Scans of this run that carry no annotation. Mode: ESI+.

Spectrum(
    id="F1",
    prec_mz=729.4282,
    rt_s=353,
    Mz=[226.1198,115.0889,412.3059,198.1249,282.2744,231.0986,102.0593,384.3111,195.0033,575.3129,327.1700,187.1411,726.3895,227.1186,726.8897,309.1533,199.1256,558.2917,537.4867,244.1251,727.4029,203.1061],
    h=[10000,4302,3662,3340,2705,2603,2493,2487,2227,2056,2040,1982,1858,1759,1598,1587,1113,1067,1061,1020,1020,968]
)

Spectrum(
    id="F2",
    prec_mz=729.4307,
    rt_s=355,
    Mz=[226.1179,115.0899,198.1259,412.3048,195.0014,282.2782,231.0999,384.3067,102.0592,327.1661,330.1655,309.1543,116.0936,575.3265,537.4958,526.3823,265.2459,227.1100,283.2786,187.1404,527.3896,413.3226],
    h=[10000,4314,3076,2615,2527,2507,2051,1996,1984,1644,1318,1281,1205,1121,1105,1084,992,895,866,828,799,795]
)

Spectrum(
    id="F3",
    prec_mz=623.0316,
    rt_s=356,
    Mz=[623.0322,540.0054,477.9893,558.0159,393.9707,455.9847,475.9929,415.9715,413.9755,331.9511,541.0082,351.9582,289.9427,457.9804,478.9833,287.9465,291.9383,329.9556,395.9685,411.9847,373.9644,204.9731],
    h=[10000,9919,4113,2956,2443,2070,2041,1458,1452,1300,1194,1136,843,768,570,510,445,435,431,394,391,390]
)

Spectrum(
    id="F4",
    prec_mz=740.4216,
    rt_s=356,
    Mz=[226.1179,115.0905,102.0596,282.2784,412.3051,384.3073,548.3644,187.1434,198.1244,385.3104,526.2532,394.2900,534.7646,366.2964,535.2661,283.2874,526.7586,327.1715,565.5132,227.1201,413.3085,231.0961],
    h=[10000,6948,5742,5469,4375,3147,2744,1881,1613,1577,1564,1338,1302,1161,1133,1038,1038,988,942,893,776,737]
)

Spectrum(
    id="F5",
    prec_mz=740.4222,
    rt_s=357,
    Mz=[226.1187,115.0897,102.0588,282.2812,740.4225,412.2997,384.3120,327.1606,565.5108,548.3705,198.1255,549.3652,208.1075,283.2835,187.1446,201.1258,551.5047,309.1499,227.1186,300.2867,203.1042,695.1917],
    h=[10000,8052,7710,3567,2817,2683,2576,2383,2267,1899,1566,1292,1042,1025,1008,1008,1000,925,875,867,850,817]
)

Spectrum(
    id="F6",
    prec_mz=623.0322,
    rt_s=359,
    Mz=[540.0052,623.0322,477.9875,558.0159,393.9691,475.9923,455.9854,413.9770,415.9694,331.9520,541.0086,351.9573,457.9810,353.9528,289.9422,395.9650,333.9499,269.9381,311.9477,291.9384,373.9620,391.9716],
    h=[10000,8684,3915,3571,2346,2311,2003,1622,1351,1234,1196,939,759,690,617,607,481,460,445,425,425,420]
)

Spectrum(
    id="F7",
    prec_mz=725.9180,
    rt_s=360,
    Mz=[115.0887,226.1190,102.0581,725.9160,551.5095,382.2926,537.4927,198.1216,383.2960,231.1000,227.1206,519.3604,552.5123,534.7715,496.3716,309.1571,526.7534,518.3511,330.1716,187.1409,527.2552,716.9015],
    h=[10000,8477,5557,2981,2947,2292,2178,1688,1648,1581,1515,1407,1225,1201,1167,1085,1085,1068,1035,960,944,927]
)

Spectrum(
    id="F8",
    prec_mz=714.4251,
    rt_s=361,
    Mz=[226.1180,115.0897,382.2930,102.0591,231.0965,198.1238,327.1642,187.1445,575.3219,558.2865,523.7782,383.2970,330.1649,227.1225,169.1344,309.1546,496.3705,203.1023,607.3120,714.4227,230.1113,524.2830],
    h=[10000,6387,4692,2874,2253,2152,1917,1808,1608,1415,1232,1166,1045,1039,948,946,809,795,761,697,684,642]
)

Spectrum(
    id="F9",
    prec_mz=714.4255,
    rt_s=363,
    Mz=[226.1190,115.0897,382.2944,231.0975,102.0597,198.1268,327.1664,575.3150,354.2943,309.1541,383.2983,558.2928,187.1446,227.1196,169.1366,330.1703,299.1687,229.1186,203.1057,496.3679,312.1500,199.1107],
    h=[10000,9844,7158,5415,5142,3535,3325,2683,2446,2252,2249,1825,1768,1753,1581,1392,1304,1252,1157,975,869,865]
)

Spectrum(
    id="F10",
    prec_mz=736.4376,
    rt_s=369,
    Mz=[226.1188,115.0901,426.3195,198.1245,565.5249,231.0998,296.2968,327.1644,398.3227,309.1507,330.1643,427.3214,279.2658,102.0606,399.3298,227.1277,169.1325,541.3997,213.0827,736.4386,576.3201,153.1062],
    h=[10000,5508,5166,3730,3066,2064,1865,1758,1732,1528,1359,1257,1241,1176,1140,1135,1094,1078,1068,1042,986,945]
)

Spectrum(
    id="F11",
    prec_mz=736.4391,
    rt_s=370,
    Mz=[226.1181,115.0910,565.5192,296.2956,327.1654,426.3221,187.1426,309.1556,198.1228,398.3296,203.1050,102.0591,231.0965,523.7803,227.1212,350.2071,427.3130,566.5348,312.1590,202.1173,209.0892,185.0893],
    h=[10000,3059,2412,2382,2101,1891,1851,1465,1370,1313,1194,1158,1118,833,807,797,772,767,752,742,712,702]
)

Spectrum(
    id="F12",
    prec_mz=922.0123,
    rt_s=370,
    Mz=[922.0148,190.8533,817.9205,319.9304,175.1077,268.9262,151.1229,176.0705,207.1239],
    h=[10000,363,352,332,316,316,301,280,275]
)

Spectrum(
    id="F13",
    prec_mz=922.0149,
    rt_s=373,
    Mz=[922.0172,644.0129,643.9568,645.0154,542.7921,622.0320,367.0288,644.0857,327.1629,259.0446,485.0110,312.2161,885.6967,790.0304,252.8909,753.4888],
    h=[10000,2174,825,688,532,511,477,477,457,443,402,375,375,368,361,361]
)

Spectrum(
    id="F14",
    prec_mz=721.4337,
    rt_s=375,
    Mz=[226.1161,551.5029,102.0593,115.0897,327.1646,396.3130,552.5020,198.1246,231.0962,187.1475,712.9212,368.3182,201.1277,183.1139,493.2390,558.2993,330.1649,116.0790,265.1216,153.1084,239.2439,116.0954],
    h=[10000,4331,3977,3845,3765,3401,2612,2600,2349,1700,1569,1549,1326,1285,1215,1194,1133,1113,1083,1063,1032,891]
)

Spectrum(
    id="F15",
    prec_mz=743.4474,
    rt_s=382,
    Mz=[195.0051,226.1177,102.0585,440.3356,115.0877,310.3102,231.0969,198.1250,412.3303,575.3164,327.1613,330.1702,169.1420,213.0868,607.3063,116.0901,474.2336,422.3229,579.3757,136.1160,237.1082,227.1110],
    h=[10000,8442,4072,3127,3044,2893,2404,1973,1577,1265,1240,1240,911,886,869,851,809,801,793,708,708,674]
)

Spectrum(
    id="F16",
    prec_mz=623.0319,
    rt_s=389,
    Mz=[540.0048,623.0298,477.9880,558.0164,393.9696,475.9924,455.9854,413.9742,331.9516,415.9705,541.0093,351.9586,289.9408,457.9809,269.9349,125.9931,333.9483,353.9530,287.9456,373.9588,478.9854,291.9385],
    h=[10000,8978,3837,3252,2620,2385,2257,1387,1336,1264,1204,1056,825,658,521,519,517,506,501,488,486,443]
)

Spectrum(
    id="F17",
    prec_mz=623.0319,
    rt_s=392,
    Mz=[540.0060,623.0332,477.9888,558.0156,475.9942,455.9866,393.9677,413.9748,415.9711,331.9533,541.0081,351.9582,289.9433,457.9792,353.9598,290.9258,291.9390,478.9871,269.9341,329.9580,333.9494,125.9938],
    h=[10000,8190,3896,3129,1998,1963,1884,1432,1248,1052,1009,694,679,561,536,444,431,418,417,404,385,379]
)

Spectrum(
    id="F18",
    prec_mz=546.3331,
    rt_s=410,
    Mz=[375.1700,319.1077,376.1732,431.2319,263.0472,320.1121,432.2352,487.2953,377.1762,509.2767,264.0503,488.2983,393.1804],
    h=[10000,4346,2417,2240,1183,812,463,424,399,313,206,163,142]
)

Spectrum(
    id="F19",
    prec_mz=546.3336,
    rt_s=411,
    Mz=[375.1710,319.1072,376.1728,431.2307,263.0472,320.1096,487.2978,432.2348,488.2969,509.2839,377.1830,375.0781,433.2466,394.1841,264.0506,393.1780],
    h=[10000,4292,2583,2460,1241,1113,542,513,215,214,213,127,127,123,122,114]
)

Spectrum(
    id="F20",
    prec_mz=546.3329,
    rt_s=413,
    Mz=[375.1703,319.1083,376.1750,431.2299,320.1146,487.2959,263.0444,432.2373,377.1866,509.2595,321.1127,376.1213,488.3041,246.9826,393.1739,430.7333,394.1458,195.1590,257.2694,453.0828,523.2238,484.2302],
    h=[10000,4739,2844,2262,1157,1150,693,645,459,456,304,228,188,183,179,177,166,163,152,148,145,141]
)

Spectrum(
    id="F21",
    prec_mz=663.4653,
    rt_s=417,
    Mz=[663.4656,523.4710,524.4695,509.4511,268.2579,622.0139,622.0460,173.0197,381.7285,244.9274,208.2137,348.2582,177.0102,420.9956,587.8107,126.1295,510.4834,299.2683,492.2574,147.8855,652.7480,269.2695],
    h=[10000,2410,999,516,440,309,303,265,236,216,213,207,201,201,201,189,189,181,181,175,169,166]
)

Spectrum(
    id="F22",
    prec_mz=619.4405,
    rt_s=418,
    Mz=[540.0062,619.4376,477.9893,558.0157,393.9686,475.9937,455.9855,415.9698,413.9764,331.9512,351.9582,541.0057,457.9820,289.9465,333.9478,269.9348,349.9617,291.9380,395.9656,478.9765,353.9524,204.9744],
    h=[10000,6934,4607,3438,2734,2455,2090,1527,1349,1172,833,689,615,562,537,492,484,472,432,412,369,361]
)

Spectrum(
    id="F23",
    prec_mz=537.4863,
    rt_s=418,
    Mz=[256.2633,219.1748,257.2664,534.4526,535.4539,220.1772,274.2701,102.0970,258.2672,328.1883,537.4853,305.2091,283.2590,239.2343,111.1194,342.2237,225.2291,123.1147,215.0968,535.3901,305.1673,259.2778],
    h=[10000,6646,3435,2367,2113,1663,607,432,362,338,288,285,247,210,186,184,172,149,145,143,125,123]
)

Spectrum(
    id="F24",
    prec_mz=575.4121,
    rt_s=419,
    Mz=[575.4111,300.2901,219.1730,507.2729,171.1087,256.2569,147.0834,301.2887,133.0997,165.1015,486.3406,508.2690,318.2958,219.1375,222.9456,238.2527,528.2244,189.1138,172.1069,207.0826,271.1401,115.0876],
    h=[10000,2366,1350,596,443,395,282,278,276,264,258,249,240,237,222,219,210,195,192,192,189,183]
)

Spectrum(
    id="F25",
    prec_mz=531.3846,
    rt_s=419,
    Mz=[531.3856,256.2633,219.1742,133.1027,149.0996,189.1078,274.2764,220.1748,153.0931,259.1689,257.2640,171.1017,102.0918,219.1330,203.1414,274.2430,478.3886,148.0836,111.0867,112.0833,305.2105,117.0922],
    h=[10000,8042,5356,734,422,355,316,315,280,273,238,229,215,164,161,135,130,111,107,106,104,99]
)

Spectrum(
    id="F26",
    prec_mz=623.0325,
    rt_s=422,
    Mz=[540.0061,623.0323,477.9887,558.0170,393.9687,475.9934,455.9859,415.9722,413.9782,331.9517,541.0078,351.9591,457.9798,289.9427,353.9540,269.9369,559.0214,287.9441,290.9270,245.9374,478.9854,329.9590],
    h=[10000,7864,3858,2653,2319,2286,2075,1549,1361,1192,984,931,839,720,583,553,489,465,453,442,418,384]
)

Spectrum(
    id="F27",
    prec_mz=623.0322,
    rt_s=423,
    Mz=[540.0054,623.0312,477.9878,558.0176,393.9703,475.9928,455.9860,413.9749,331.9510,415.9712,541.0094,289.9417,351.9570,457.9787,287.9485,373.9652,353.9561,291.9384,269.9360,478.9848,395.9621,290.9274],
    h=[10000,8720,4345,3886,2743,2639,2270,1702,1688,1658,1290,1029,1007,825,811,733,641,569,530,502,493,484]
)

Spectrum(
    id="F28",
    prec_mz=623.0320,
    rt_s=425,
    Mz=[540.0051,623.0312,477.9883,558.0160,393.9704,475.9914,455.9879,415.9695,413.9767,541.0075,331.9510,351.9590,289.9432,457.9790,373.9641,478.9879,559.0217,333.9467,329.9583,353.9517,311.9456,352.9444],
    h=[10000,8841,4445,3119,2866,2183,2116,1526,1418,1342,1092,897,771,643,528,520,509,484,459,429,417,412]
)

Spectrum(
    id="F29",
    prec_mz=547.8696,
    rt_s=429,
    Mz=[356.2392,102.0590,201.1237,227.1751,328.1841,199.1803,186.1506,226.2167,328.2453,342.2003,513.3226,414.2602,215.1045,357.2432,441.2765,101.0633,229.1204,281.2225,455.2904,299.2256,338.2338,200.1818],
    h=[10000,7100,5537,5420,5278,4749,4336,3938,3528,3298,3162,2581,2429,2332,1868,1855,1776,1737,1672,1359,1195,1189]
)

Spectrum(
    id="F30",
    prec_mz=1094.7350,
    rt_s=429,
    Mz=[469.3253,441.2706,356.2421,582.4095,1094.7399,186.1492,470.3294,681.4777,357.2451,442.2744,583.4047,328.1880,227.1748,414.2563,328.2430,199.1827,622.0232,455.2879,245.1903,299.2360,564.3992,329.1877],
    h=[10000,8179,7295,4395,3174,2717,2651,2347,2159,2156,2083,1891,1851,1411,1339,1273,1045,1002,853,845,842,802]
)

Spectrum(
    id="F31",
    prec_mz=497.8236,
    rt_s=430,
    Mz=[227.1749,199.1808,201.1237,310.2000,181.1585,328.1867,229.1196,441.2713,215.1040,213.1600,245.1839,342.2002,185.1658,102.0573,360.2101,395.2619,329.2157,183.1144,163.1497,282.2076,132.1039,130.0522],
    h=[10000,8057,7915,5747,4873,4187,3794,3350,3140,2798,2668,2627,2505,1744,1710,1672,1658,1591,1578,1421,1263,1151]
)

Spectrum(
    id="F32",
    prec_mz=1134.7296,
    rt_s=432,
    Mz=[1134.7281,818.4923,779.4876,441.2690,780.4989,819.5029,950.5513,1063.6814,463.2537,1132.7145,582.4226,720.4872,201.1256,583.4294,328.1812,707.3990,681.4735,781.4868,391.2645,1062.6908,746.5109,782.5098],
    h=[10000,1943,1750,994,883,823,508,462,447,432,405,375,369,339,336,333,324,291,285,285,282,282]
)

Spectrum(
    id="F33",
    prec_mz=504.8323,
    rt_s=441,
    Mz=[227.1746,199.1806,201.1233,324.2151,328.1832,195.1742,342.2251,342.2027,229.1184,441.2711,245.1866,455.3093,296.2198,102.0586,185.1652,212.2019,325.2185,296.1993,213.1587,437.3023,395.2617,215.1007],
    h=[10000,8506,5913,4661,4099,3892,3635,3184,3176,2769,2700,2218,2035,2021,1846,1447,1396,1315,1285,1234,1229,1194]
)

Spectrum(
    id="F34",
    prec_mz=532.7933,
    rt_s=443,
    Mz=[228.2342,530.4022,229.2371,425.2078,102.0583,497.1893,483.2018,531.2909,195.1763,132.1045,399.1904,324.2068,230.2283,499.1861,147.0947,360.1741,384.1118,246.1885,529.2361,478.1995,227.1674,304.1113],
    h=[10000,4114,2939,1959,1729,1721,1316,1028,938,805,777,756,728,700,672,665,637,574,560,553,525,525]
)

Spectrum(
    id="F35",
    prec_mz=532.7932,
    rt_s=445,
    Mz=[228.2311,530.4063,195.1748,132.1028,425.2073,483.2103,465.2024,497.1788,427.1966,399.1952,102.0581,356.1130,229.2368,469.1927,384.1096,426.2031,528.2330,199.1803,245.0821,229.1267,418.1427,511.2062],
    h=[10000,3115,3074,2527,2456,2091,1726,1606,1578,1537,1481,1165,1102,1081,1074,1046,1039,983,983,877,877,863]
)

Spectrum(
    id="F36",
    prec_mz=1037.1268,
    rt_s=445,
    Mz=[1032.6471,1033.6444,685.4498,1034.6670,1031.6461,1030.6410,441.2608,1033.5610,568.3849,1008.6741,686.4522,442.2697,703.4002,679.4147,667.4702,227.1731,395.2639,381.1996,554.3515,1009.6676,324.2004,356.2373],
    h=[10000,8042,2595,2329,1709,1313,1205,1036,964,919,826,806,795,708,682,667,662,646,641,621,611,513]
)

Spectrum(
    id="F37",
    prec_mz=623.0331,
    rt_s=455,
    Mz=[540.0053,623.0313,477.9879,558.0148,393.9678,475.9928,455.9844,413.9731,415.9713,541.0060,331.9514,351.9588,457.9785,289.9399,478.9845,333.9488,287.9451,395.9657,291.9380,373.9620,353.9544,309.9496],
    h=[10000,9342,3771,3335,2581,2331,1866,1681,1469,1383,1341,865,753,688,629,591,589,542,498,491,468,436]
)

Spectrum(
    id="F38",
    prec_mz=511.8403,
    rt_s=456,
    Mz=[227.1747,199.1804,201.1231,328.1847,338.2299,229.1184,356.2408,342.2007,441.2675,209.1897,245.1856,469.3262,185.1652,310.2372,183.1146,213.1598,228.1784,130.0515,395.2619,226.2141,135.1201,451.3162],
    h=[10000,8730,6714,5752,4585,3975,3159,3105,3093,2966,2744,2402,1964,1904,1831,1805,1654,1592,1552,1232,1223,1206]
)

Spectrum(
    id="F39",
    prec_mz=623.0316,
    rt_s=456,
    Mz=[540.0052,623.0315,477.9884,558.0150,475.9919,393.9669,455.9841,413.9724,415.9703,541.0076,331.9534,351.9600,457.9817,269.9372,353.9537,289.9425,287.9464,290.9260,291.9357,311.9493,478.9876,125.9934],
    h=[10000,8964,3308,3047,2313,1936,1825,1315,1272,1128,1076,794,568,556,547,517,469,468,455,445,417,412]
)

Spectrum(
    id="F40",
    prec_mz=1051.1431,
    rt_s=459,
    Mz=[1046.6674,1047.6740,685.4515,1048.6758,1022.6818,1045.6700,686.4571,245.1873,441.2660,227.1788,1023.6792,338.2244,451.3151,469.3219,1047.5547,1045.7333,1044.6659,328.1789,582.4067,459.3004,326.2443,1046.4994],
    h=[10000,5532,1805,1445,1237,1218,665,635,593,500,483,443,436,432,411,381,373,371,349,335,333,328]
)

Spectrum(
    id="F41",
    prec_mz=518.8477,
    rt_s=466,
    Mz=[227.1750,199.1804,201.1221,328.1852,342.1984,441.2692,352.2496,229.1181,370.2552,223.2053,215.1042,245.1867,102.0572,395.2666,202.1270,185.1623,213.1585,209.1913,228.1790,465.3334,130.0507,205.1969],
    h=[10000,9614,5771,5054,4224,4038,3618,3508,2800,2074,2034,1528,1517,1445,1377,1353,1318,1315,1221,1215,1164,1153]
)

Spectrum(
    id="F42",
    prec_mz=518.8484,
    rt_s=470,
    Mz=[227.1723,199.1811,201.1233,352.2455,328.1872,223.2026,370.2567,229.1134,441.2713,342.2053,185.1664,213.1608,245.1841,240.2305,360.2091,455.2877,154.1619,200.1830,324.2506,228.1791,353.2488,215.0978],
    h=[10000,7388,6436,4849,3743,3323,3252,3052,2720,2478,2300,2183,2017,1869,1786,1567,1538,1420,1378,1343,1318,1224]
)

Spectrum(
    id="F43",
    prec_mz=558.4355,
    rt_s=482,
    Mz=[256.2622,558.4354,257.2651,102.0968,258.2681,540.4264],
    h=[10000,2866,1791,205,205,112]
)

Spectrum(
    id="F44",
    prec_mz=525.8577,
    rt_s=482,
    Mz=[133.1030,229.1185,201.1199,199.1801,227.1755,105.0732,523.4678,121.1056,366.2589,183.1128,123.1194,340.2537,134.1035,441.2630,342.1974,111.0847,254.2542,151.1507,137.1314,139.1162,423.2685,153.0988],
    h=[10000,1842,1484,1333,1306,1196,1113,1093,1052,866,839,804,790,735,653,619,605,591,584,584,584,577]
)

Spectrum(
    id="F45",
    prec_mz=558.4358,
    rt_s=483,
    Mz=[256.2629,558.4359,257.2661,102.0953],
    h=[10000,2793,1742,173]
)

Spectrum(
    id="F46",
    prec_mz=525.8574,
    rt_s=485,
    Mz=[133.1025,227.1725,153.0906,147.0830,199.1808,229.1159,237.2240,201.1221,328.1888,295.2339,105.0731,127.0789,215.1122,213.1632,104.0638,245.1828,185.1676,254.2437,495.8404,116.0435,142.0872,366.2578],
    h=[10000,1511,1467,1370,1050,984,815,780,660,625,616,527,518,501,497,439,425,386,368,355,350,350]
)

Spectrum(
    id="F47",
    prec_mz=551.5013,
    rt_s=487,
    Mz=[549.3169,239.2354,551.5070,401.2289,95.0900,98.0802,109.1068,184.8946,205.0884,197.0814,267.1190,211.0694,146.1018,161.0977,355.0753,129.1050,184.9513,223.0656,265.1676,123.1217,394.1990],
    h=[10000,2428,1816,1302,916,640,611,603,596,506,491,484,469,469,424,410,402,402,402,395,395]
)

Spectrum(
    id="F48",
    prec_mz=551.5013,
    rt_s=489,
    Mz=[549.3140,551.5051,109.1008,401.2267,239.2355,111.1210,315.1522,264.9689,387.2071,165.1684,261.1701,316.1534,494.0112,184.8888,137.1246,251.1367,193.2009,268.2685,292.1500,110.1048,133.9745,224.1380],
    h=[10000,3906,1395,1160,1081,985,793,619,619,610,602,576,567,558,549,540,523,506,479,471,462,462]
)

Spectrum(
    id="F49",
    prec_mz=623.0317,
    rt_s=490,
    Mz=[540.0056,623.0323,477.9888,558.0164,393.9686,475.9918,455.9853,413.9750,415.9729,331.9532,541.0053,289.9426,351.9567,457.9781,333.9479,395.9667,204.9744,373.9630,329.9580,416.9632,353.9503,559.0240],
    h=[10000,8817,4848,3101,2449,2417,2326,1502,1495,1267,1191,849,775,741,643,593,501,500,499,491,476,439]
)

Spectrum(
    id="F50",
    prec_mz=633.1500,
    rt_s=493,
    Mz=[633.1522,357.0690,299.0606,223.0617,356.0656,225.0603,358.0626,227.0379,361.0278,301.0590,285.0096,287.0040,355.0680,224.0642,300.0556,286.0169,305.0157,372.0934,375.0848,226.0424,151.0496,359.0276],
    h=[10000,2622,1525,1287,1276,1205,1190,1033,991,959,952,920,854,803,749,648,558,558,523,519,495,452]
)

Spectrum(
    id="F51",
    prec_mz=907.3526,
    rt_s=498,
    Mz=[907.3525,886.3668,515.2010,887.3662,808.3176,767.4730,690.2383,119.0893,650.2191,769.2666,768.2974,198.9731,885.3569,119.0582,809.3322,649.1951,109.1024,807.2995,739.4263,768.4789,237.2266,538.4868],
    h=[10000,241,175,143,123,95,90,87,87,83,75,74,69,65,64,60,58,58,57,57,56,55]
)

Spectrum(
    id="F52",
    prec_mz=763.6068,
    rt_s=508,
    Mz=[195.0037,593.5453,198.9745,393.2989,196.0069,521.3947,197.0103,565.5145,285.2463,566.5141,521.3683,111.1180,594.5526,120.9694,761.5297,137.1305,365.1442,367.1697,124.9413,247.0652,112.9099,141.0586],
    h=[10000,2380,1422,1409,1027,809,782,673,667,646,626,578,517,504,504,469,463,456,449,449,442,442]
)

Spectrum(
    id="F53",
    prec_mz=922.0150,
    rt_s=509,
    Mz=[922.0164,551.5082,247.1673,537.4582,263.1627,328.8159,547.6453,560.4578,211.0974,678.0242,781.4973,162.0567,408.1977,343.8854,767.4664,206.0442,538.4882,837.4319,597.3641,269.0682,423.2023,467.0774],
    h=[10000,1598,1053,993,898,820,820,786,665,656,613,596,579,570,570,553,553,553,527,518,510,510]
)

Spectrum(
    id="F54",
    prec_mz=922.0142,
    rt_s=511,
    Mz=[922.0156,551.4947,198.9786,195.0059,96.0952,723.4553,197.0082,176.0815,355.1809,789.9713,804.3931,405.2549,563.3257,293.2090,659.2371,754.4635,244.8751,751.1046,300.8027,221.0430,437.1891,239.2357],
    h=[10000,1084,952,771,747,731,640,599,566,566,558,542,542,509,509,484,476,468,460,452,452,443]
)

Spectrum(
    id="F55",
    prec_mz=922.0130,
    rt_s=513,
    Mz=[922.0146,198.9764,551.5030,781.4916,284.8118,753.4847,259.1649,285.8112,538.4923,216.9930,700.4924,585.1561,637.3199,389.2362,199.9744,165.1676,722.4659,455.2091,137.1319,238.2104,524.3516,198.0842],
    h=[10000,1306,815,792,768,699,638,530,515,507,500,469,469,461,453,438,438,430,415,415,415,407]
)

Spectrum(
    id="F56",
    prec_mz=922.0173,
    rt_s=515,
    Mz=[922.0190,198.9764,523.4607,551.4963,537.4797,95.0910,230.1369,455.1968,754.4638,347.2451,753.4719,559.0509,451.1519,274.0387,316.9886,449.2126,457.2343,203.0661,342.8720,790.9749,153.1231,487.1244],
    h=[10000,1333,1068,972,816,619,544,462,462,449,442,435,421,408,394,388,388,381,374,374,367,367]
)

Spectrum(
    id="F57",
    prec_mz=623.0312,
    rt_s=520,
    Mz=[540.0052,623.0331,477.9886,558.0161,393.9693,455.9854,475.9923,413.9738,415.9687,331.9519,541.0087,351.9571,289.9418,291.9380,333.9478,457.9816,274.9331,269.9371,373.9612,395.9655,287.9457,559.0194],
    h=[10000,8758,4250,3322,2561,2178,2160,1650,1432,1244,1231,1116,965,604,572,561,555,512,477,475,471,469]
)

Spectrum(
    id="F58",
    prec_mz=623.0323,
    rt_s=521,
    Mz=[540.0052,623.0327,477.9881,558.0183,393.9680,475.9920,455.9858,415.9714,413.9762,541.0096,331.9528,351.9572,289.9419,457.9847,353.9538,411.9789,269.9367,478.9865,391.9770,291.9414,352.9443,395.9649],
    h=[10000,7561,3741,3270,2552,2101,1888,1583,1486,1377,1369,866,757,689,598,595,546,537,526,502,498,459]
)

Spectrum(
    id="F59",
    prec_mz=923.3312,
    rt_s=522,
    Mz=[531.1725,923.3298,198.9744,532.1674,537.4921,195.0026,109.1052,789.9825,781.5172,552.5014,551.4908,123.0460,847.5969,415.1347,753.4601,416.1391,178.0222,577.0792,759.4947,214.1608,181.0475,523.4805],
    h=[10000,6049,3159,2422,2310,1814,1756,1700,1431,1388,1332,1260,1260,1133,1133,1119,1062,1006,1006,992,963,963]
)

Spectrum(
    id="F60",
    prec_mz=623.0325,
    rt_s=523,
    Mz=[540.0051,623.0319,477.9875,558.0162,475.9904,393.9695,455.9858,415.9710,331.9522,413.9763,351.9558,541.0097,289.9427,373.9597,353.9550,457.9814,478.9856,269.9395,395.9660,287.9462,559.0181,290.9230],
    h=[10000,8315,4291,3182,2487,2302,1897,1814,1408,1268,1028,1023,850,670,627,623,619,511,489,462,440,436]
)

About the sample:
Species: Bacillus subtilis
Instrument: maXis
Sample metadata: strain: EA-CB0015; genotype: morphotype S
Study: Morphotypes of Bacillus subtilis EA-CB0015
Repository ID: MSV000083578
